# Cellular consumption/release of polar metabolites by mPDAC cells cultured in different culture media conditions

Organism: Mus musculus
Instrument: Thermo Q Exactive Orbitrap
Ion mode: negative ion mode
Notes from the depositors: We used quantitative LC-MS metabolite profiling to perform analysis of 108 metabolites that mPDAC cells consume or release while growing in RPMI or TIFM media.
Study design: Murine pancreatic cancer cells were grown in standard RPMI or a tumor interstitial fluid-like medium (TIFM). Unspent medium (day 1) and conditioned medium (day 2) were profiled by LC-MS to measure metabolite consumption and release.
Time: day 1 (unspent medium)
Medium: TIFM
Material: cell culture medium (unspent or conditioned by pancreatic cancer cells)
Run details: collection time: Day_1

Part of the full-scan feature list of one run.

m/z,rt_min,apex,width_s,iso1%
78.090,1.97,9.0e4,10,-
96.133,1.97,8.8e4,9,-
115.907,1.97,8.6e4,10,-
88.799,1.97,8.1e4,21,-
87.592,1.97,7.6e4,8,-
188.094,1.97,6.9e4,14,-
74.242,1.97,6.7e4,15,-
271.289,1.99,2.6e5,12,-
309.177,1.99,2.5e5,6,-
457.230,1.99,1.7e5,20,-
159.527,1.99,1.6e5,12,-
294.403,1.99,1.5e5,13,-
350.364,1.99,1.3e5,21,-
254.238,1.99,1.2e5,10,-
253.220,1.99,1.2e5,16,-
433.159,1.99,1.1e5,14,-
287.177,1.99,1.0e5,22,-
149.317,1.99,1.0e5,19,-
286.276,1.99,1.0e5,15,-
245.160,1.99,9.8e4,20,-
85.224,1.99,9.5e4,17,-
89.206,1.99,9.5e4,20,-
98.851,1.99,9.4e4,8,-
119.313,1.99,9.2e4,19,-
143.302,1.99,8.2e4,9,-
98.840,1.99,8.2e4,16,-
94.774,1.99,8.2e4,20,-
71.795,1.99,7.6e4,12,-
74.219,1.99,7.1e4,13,-
70.628,1.99,6.6e4,10,-
392.269,2.01,2.6e5,20,-
255.197,2.01,2.2e5,21,-
712.586,2.01,2.0e5,12,-
684.505,2.01,1.9e5,9,-
159.413,2.01,1.6e5,15,-
279.166,2.01,1.5e5,8,-
255.293,2.01,1.4e5,8,-
455.195,2.01,1.3e5,12,-
469.739,2.01,1.3e5,19,-
159.530,2.01,1.2e5,15,-
250.851,2.01,1.2e5,20,-
85.214,2.01,1.1e5,13,-
317.322,2.01,1.1e5,13,-
353.204,2.01,1.1e5,17,-
271.322,2.01,9.7e4,21,-
146.693,2.01,9.1e4,19,-
81.553,2.01,8.6e4,20,-
88.767,2.01,7.1e4,12,-
640.407,2.03,1.3e5,9,-
291.199,2.03,1.1e5,189,-
469.731,2.03,1.1e5,21,-
261.115,2.03,1.0e5,13,-
112.053,2.03,9.6e4,38,-
255.257,2.05,1.7e5,8,-
413.200,2.05,1.6e5,16,-
279.235,2.05,1.4e5,13,-
258.244,2.05,1.3e5,14,-
116.016,2.05,1.2e5,10,-
269.214,2.05,9.7e4,8,-
91.041,2.05,6.7e4,16,-
159.472,2.06,2.3e5,9,-
229.056,2.06,2.1e5,9,-
255.108,2.06,2.1e5,7,-
755.664,2.06,1.7e5,23,-
355.269,2.06,1.6e5,23,-
700.445,2.06,1.5e5,16,-
410.225,2.06,1.3e5,8,-
662.395,2.06,1.3e5,7,-
296.293,2.06,1.2e5,17,-
269.273,2.06,1.0e5,13,-
206.165,2.06,9.5e4,9,-
197.526,2.06,9.4e4,19,-
299.151,2.06,8.9e4,7,-
245.086,2.06,8.3e4,8,-
184.705,2.06,8.0e4,17,-
232.614,2.06,7.4e4,23,-
113.227,2.06,6.8e4,12,-
193.543,2.06,6.3e4,6,-
91.713,2.06,5.7e4,9,-
109.239,2.06,4.7e4,13,-
199.172,2.08,1.7e5,13,-
168.991,2.08,1.5e5,7,-
357.287,2.08,1.2e5,13,-
482.298,2.08,1.0e5,10,-
544.352,2.08,8.4e4,15,-
128.692,2.08,7.7e4,13,-
115.603,2.08,6.5e4,12,-
301.903,2.08,6.4e4,8,-
429.199,2.10,2.3e5,30,38
269.141,2.10,1.0e5,11,-
72.690,2.10,5.0e4,11,-
582.346,2.12,1.3e5,23,-
334.948,2.12,1.1e5,8,-
791.561,2.12,7.1e4,8,-
194.990,2.12,6.9e4,7,-
159.527,2.12,6.9e4,13,-
255.184,2.12,6.6e4,8,-
826.663,2.12,6.4e4,12,-
99.418,2.12,5.6e4,7,-
169.100,2.14,1.8e5,29,-
499.359,2.14,1.6e5,20,-
604.330,2.14,1.0e5,19,-
437.243,2.14,8.9e4,8,-
85.030,2.14,5.2e4,66,-
332.908,2.14,4.2e4,7,-
451.258,2.16,1.5e5,16,-
479.289,2.16,7.2e4,12,-
188.411,2.16,6.7e4,9,-
221.006,2.16,5.2e4,11,-
81.197,2.16,4.3e4,7,-
165.042,2.18,1.0e5,14,-
181.056,2.18,8.4e4,8,-
92.035,2.18,4.3e4,11,-
115.004,2.18,3.6e4,13,-
87.046,2.18,3.5e4,24,-
112.987,2.18,2.9e4,9,-
74.226,2.18,2.9e4,11,-
124.003,2.20,6.2e4,9,-
904.694,2.20,6.2e4,7,-
857.688,2.20,5.0e4,11,-
136.087,2.20,3.2e4,14,-
171.141,2.22,2.0e5,14,-
220.064,2.22,1.4e5,9,-
249.034,2.22,1.0e5,11,-
201.025,2.22,8.0e4,8,-
865.163,2.22,6.7e4,11,-
132.869,2.22,3.7e4,13,-
188.418,2.22,3.7e4,13,-
98.798,2.22,3.3e4,12,-
166.923,2.22,3.1e4,12,-
230.999,2.24,2.6e5,9,-
556.331,2.24,1.9e5,23,-
219.068,2.24,5.8e4,5,-
221.157,2.24,5.3e4,9,-
518.346,2.24,4.9e4,14,-
797.737,2.24,3.9e4,11,-
121.885,2.24,3.2e4,12,-
217.054,2.26,1.9e5,9,-
511.225,2.26,8.9e4,22,-
255.257,2.26,4.9e4,7,-
216.058,2.26,3.9e4,7,-
80.917,2.26,3.6e4,31,-
340.995,2.26,2.9e4,12,-
403.023,2.28,5.5e4,9,-
906.710,2.28,4.1e4,11,-
158.128,2.28,3.7e4,7,-
780.666,2.28,3.0e4,11,-
510.229,2.30,4.5e4,9,-
199.009,2.30,4.1e4,13,-
221.083,2.30,3.2e4,12,-
286.276,2.30,3.0e4,9,-
151.064,2.30,2.9e4,17,-
132.031,2.30,2.9e4,18,-
143.109,2.32,2.5e5,12,-
749.604,2.32,2.9e4,9,-
141.093,2.32,2.2e4,13,-
76.971,2.34,1.0e5,11,-
539.256,2.34,6.5e4,18,31
264.922,2.34,2.5e4,12,-
148.954,2.36,2.2e5,9,-
448.311,2.36,1.2e5,12,-
637.881,2.36,5.0e4,8,-
554.315,2.36,3.3e4,12,-
159.414,2.36,3.3e4,13,-
454.285,2.36,2.7e4,14,-
159.086,2.38,1.3e5,11,-
242.178,2.38,1.2e5,9,-
159.473,2.38,5.7e4,12,-
152.004,2.38,4.2e4,14,-
115.005,2.38,3.7e4,19,-
156.068,2.38,3.0e4,31,-
255.213,2.38,2.8e4,13,-
721.570,2.38,2.6e4,8,-
113.025,2.38,2.0e4,8,-
244.967,2.40,3.9e4,129,-
117.057,2.40,3.4e4,13,-
512.227,2.40,2.9e4,17,-
194.990,2.40,2.6e4,11,-
159.532,2.40,2.5e4,13,-
586.765,2.40,2.1e4,10,-
164.979,2.42,4.3e4,11,-
211.099,2.42,4.1e4,22,-
662.396,2.42,2.6e4,26,-
104.004,2.42,2.4e4,10,-
565.255,2.44,3.6e4,14,-
139.977,2.44,2.9e4,20,-
159.068,2.44,2.1e4,49,-
129.093,2.46,1.5e5,8,-
637.893,2.46,3.4e4,17,-
171.104,2.46,2.8e4,17,-
116.961,2.46,2.4e4,10,-
154.089,2.48,6.2e4,15,-
285.128,2.48,5.9e4,7,-
301.124,2.48,3.0e4,5,-
159.476,2.48,2.9e4,14,-
294.182,2.48,2.8e4,10,-
79.958,2.48,2.2e4,13,-
185.029,2.50,1.1e5,8,-
190.147,2.50,6.0e4,10,-
172.072,2.50,4.7e4,7,-
